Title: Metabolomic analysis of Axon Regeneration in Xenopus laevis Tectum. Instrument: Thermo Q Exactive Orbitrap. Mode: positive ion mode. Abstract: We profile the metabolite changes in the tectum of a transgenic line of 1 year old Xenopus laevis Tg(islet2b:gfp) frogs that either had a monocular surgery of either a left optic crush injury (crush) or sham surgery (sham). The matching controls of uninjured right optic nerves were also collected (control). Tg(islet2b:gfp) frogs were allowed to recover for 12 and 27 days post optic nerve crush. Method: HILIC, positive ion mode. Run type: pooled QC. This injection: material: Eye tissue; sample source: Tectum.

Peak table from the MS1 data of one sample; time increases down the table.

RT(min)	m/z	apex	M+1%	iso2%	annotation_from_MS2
2.75	346.3089	2.6e6	25	3	C23H40NO+
2.75	146.1170	2.5e6	7	-
2.75	167.1536	2.3e6	8	-
2.75	113.1072	2.2e6	7	-
2.75	102.0914	2.2e6	5	-
2.75	272.2573	1.9e6	15	-
2.75	300.3248	1.8e6	18	-
2.75	125.1071	1.4e6	7	-
2.75	836.5193	1.3e6	53	29	PE 44:12, C49H74NO8P [M+H]+
2.75	318.2909	1.2e6	19	30
2.75	344.2264	1.2e6	16	-
2.75	159.0272	1.2e6	5	-
2.75	348.3246	1.1e6	18	-
2.75	298.3455	1.1e6	20	-
2.75	368.4235	1.0e6	26	-
2.75	388.2524	9.0e5	16	-	C16H38NO9+
2.75	256.1744	8.8e5	-	-	C10H26NO6+
2.75	228.2677	8.5e5	14	-
2.75	374.3401	7.8e5	25	-
2.75	282.3144	7.3e5	21	-
2.75	432.2785	6.7e5	17	-
2.75	340.3923	6.6e5	18	-
2.75	233.2003	6.3e5	17	-
2.75	88.1123	6.0e5	-	-
2.75	312.3611	5.9e5	21	-
2.75	118.1225	5.3e5	-	-
2.75	326.3767	5.0e5	30	-
2.75	195.1221	4.8e5	-	-
2.75	270.3144	4.8e5	20	-
2.75	132.1015	4.8e5	-	-
2.75	476.3047	4.5e5	-	-
2.75	138.0424	4.4e5	-	-
2.75	314.3040	4.2e5	23	-
2.75	118.0861	4.1e5	-	-
2.75	288.2885	4.0e5	-	-
2.77	137.0453	3.3e7	5	-
2.77	74.0968	1.0e7	-	-
2.77	154.0718	5.5e6	5	-	C5H8N5O+
2.77	774.5404	9.3e5	48	-	C45H77NO7P+
2.77	748.5250	4.6e5	51	-
2.79	83.0607	5.1e7	-	-
2.82	83.0607	5.3e7	-	-
2.85	83.0607	7.0e7	-	-
2.85	81.0451	1.1e7	-	-
2.85	123.0789	5.2e6	-	-
2.85	178.0717	1.3e6	8	-	C7H8N5O+
2.88	137.0453	2.8e7	-	-
2.88	750.5411	5.3e5	54	23
2.88	793.5546	4.2e5	24	-
2.90	83.0607	5.9e7	-	-
2.90	95.0605	8.4e6	-	-
2.90	182.1030	3.4e6	-	-
2.90	764.5199	8.0e5	49	-	PE 38:6, C43H74NO8P [M+H]+
2.92	104.1070	5.3e6	6	-
2.92	86.0967	1.4e6	6	-
2.94	205.0787	1.5e6	-	-	C11H13N2S+
2.94	792.5513	8.0e5	-	-	PE 40:6, C45H78NO8P [M+H]+
2.96	81.0451	9.6e6	-	-
3.00	83.0607	6.5e7	-	-
3.03	81.0451	1.1e7	-	-
3.03	95.0606	1.0e7	-	-
3.03	82.0529	5.1e6	4	-
3.03	123.0789	5.1e6	-	-
3.03	97.0398	2.4e6	-	-
3.05	137.0452	7.2e6	-	-
3.05	74.0968	4.3e6	-	-
3.07	156.1378	6.8e5	9	-
3.09	83.0607	6.1e7	0	-
3.11	137.0454	7.6e6	-	-
3.13	74.0969	7.9e6	-	-
3.13	130.1587	2.3e6	8	-
3.13	86.0967	9.3e5	-	-
3.13	286.3093	7.2e5	20	-
3.13	258.2782	4.7e5	23	-
3.15	284.3300	3.9e7	-	-	C19H42N+
3.15	137.0453	1.3e7	-	-
3.15	81.0451	1.0e7	-	-
3.15	105.0424	4.6e6	-	-
3.15	114.0661	1.5e6	4	-
3.15	146.1171	9.0e5	-	-
3.15	348.2090	8.1e5	20	-
3.15	139.1225	7.9e5	8	-
3.15	280.0956	7.8e5	-	-
3.15	154.1334	7.4e5	-	-
3.15	272.1846	7.2e5	17	-	C14H26NO4+
3.15	111.0917	6.5e5	-	-
3.15	228.2314	6.1e5	16	-
3.15	271.2733	5.8e5	18	-	C16H35N2O+
3.15	133.0757	5.6e5	-	-
3.15	299.3046	5.6e5	19	-
3.15	198.0970	5.4e5	-	-
3.15	155.1537	5.3e5	-	-
3.15	313.3200	5.0e5	19	-	C19H41N2O+
3.15	230.2470	4.8e5	16	-
3.15	182.1898	4.6e5	13	-
3.26	83.0607	5.2e7	-	-
3.26	95.0605	7.5e6	-	-
3.26	878.5662	4.8e5	56	19	PC 44:12, C52H80NO8P [M+H]+
3.32	83.0607	5.2e7	-	-
3.32	123.0789	4.1e6	-	-
3.36	83.0607	3.9e7	-	-
3.41	83.0607	5.6e7	-	-
3.43	732.5510	1.7e7	45	6
3.43	760.5824	1.5e7	47	12	PC 34:1, C42H82NO8P [M+H]+
3.43	806.5666	7.5e6	50	18	PC 38:6, C46H80NO8P [M+H]+
3.43	758.5668	3.6e6	47	-
3.43	780.5511	3.0e6	50	-	PC 36:5, C44H78NO8P [M+H]+
3.43	782.5670	2.9e6	53	9
3.43	746.6031	2.2e6	44	9
3.43	730.5355	1.6e6	47	-	C40H77NO8P+
3.43	832.5821	1.5e6	56	-	PC 40:7, C48H82NO8P [M+H]+
3.43	786.5980	1.3e6	47	-	PC 36:2, C44H84NO8P [M+H]+
3.43	804.5509	1.1e6	51	-
3.43	834.5987	8.9e5	56	13
3.43	81.3937	8.3e5	-	-
3.43	718.5721	8.0e5	42	12	PC O-32:1, C40H80NO7P [M+H]+
3.43	735.5717	7.7e5	29	-
3.43	84.5082	7.4e5	-	-
3.43	706.5359	7.3e5	41	12	PC 30:0, C38H76NO8P [M+H]+
3.43	744.5874	6.6e5	47	-
3.43	778.5354	5.0e5	47	-
3.43	704.5199	4.7e5	46	-
3.43	788.6150	4.3e5	48	10
3.43	792.5875	4.1e5	59	-	PC O-38:6, C46H82NO7P [M+H]+
3.45	83.0607	5.6e7	-	-
3.45	123.0789	3.8e6	-	-
3.47	100.1122	6.6e6	-	-
3.51	83.0607	4.7e7	-	-
3.54	81.0451	7.5e6	-	-
3.54	137.0453	3.2e6	-	-
3.56	734.5667	1.2e6	-	-
3.56	200.1653	4.8e5	9	-
3.58	248.2211	1.1e6	16	-
3.60	100.1122	9.9e6	-	-
3.60	284.3300	8.6e6	-	-	C19H42N+
3.60	621.3906	4.1e5	25	-
3.62	83.0607	4.8e7	-	-
3.62	74.0969	5.2e6	-	-
3.62	123.0789	3.7e6	-	-
3.62	126.1274	1.7e6	-	-
3.64	100.1122	9.8e6	-	-
3.64	95.0605	7.6e6	-	-
3.66	123.0789	3.6e6	-	-
3.69	104.1070	2.9e6	-	-
3.69	86.0967	1.4e6	-	-
3.71	526.2908	4.9e6	28	5	LPE 22:6, C27H44NO7P [M+H]+
3.71	502.2908	1.9e6	25	-
3.71	500.2752	8.4e5	25	5	LPE 20:5, C25H42NO7P [M+H]+
3.71	219.1484	7.0e5	14	-
3.71	665.4167	5.5e5	69	-
3.71	643.4036	4.9e5	60	-
3.73	83.0607	4.4e7	-	-
3.73	102.1278	4.0e6	-	-
3.75	83.0607	4.4e7	-	-
3.75	95.0606	6.7e6	-	-
3.77	83.0607	4.6e7	-	-
3.79	301.2838	6.2e6	18	1
3.79	329.3149	3.1e6	20	-
3.79	141.1381	1.3e6	10	-
3.79	687.4299	6.6e5	25	-
3.79	171.1486	6.5e5	9	-
3.79	709.9446	5.1e5	14	-
3.83	95.0606	7.3e6	-	-
3.85	158.1535	8.8e5	-	-
3.85	167.1537	7.0e5	-	-
3.86	100.1122	1.8e7	6	-
3.89	102.1278	1.5e7	-	-
3.89	104.1070	2.4e6	-	-
3.89	86.0967	8.0e5	6	-
3.91	83.0607	4.4e7	-	-
3.93	102.1278	1.5e7	9	-
3.93	95.0606	6.9e6	-	-
3.95	102.1278	2.1e7	6	-
3.95	522.3536	8.1e6	31	5	LPC 18:1, C26H52NO7P [M+H]+
3.95	494.3223	6.4e6	26	5
3.95	568.3377	3.6e6	35	6	LPC 22:6, C30H50NO7P [M+H]+
3.95	113.1073	2.9e6	-	-
3.95	544.3377	1.9e6	30	5
3.95	118.1225	1.6e6	-	-
3.95	542.3221	1.2e6	31	-	LPC 20:5, C28H48NO7P [M+H]+
3.95	146.1171	1.1e6	8	-
3.95	709.4429	7.8e5	-	-
3.95	731.4560	7.2e5	75	-
3.95	775.4821	6.4e5	80	-
3.95	797.4952	6.2e5	84	-
3.95	753.4692	5.6e5	91	-
3.95	819.5082	4.8e5	74	-
3.97	81.0451	8.0e6	-	-
3.97	496.3379	7.3e6	25	4	LPC 16:0, C24H50NO7P [M+H]+
3.97	129.1020	5.1e5	-	-
3.97	520.3383	4.7e5	29	11
3.97	269.0870	4.4e5	-	-
3.99	83.0607	4.5e7	-	-
3.99	102.1278	2.1e7	6	-
3.99	100.1122	1.1e7	-	-
4.01	82.0529	3.6e6	5	-
4.01	118.1225	3.4e6	-	-
4.03	123.0789	3.8e6	-	-
4.05	113.1073	4.0e6	-	-
4.07	83.0607	4.7e7	-	-
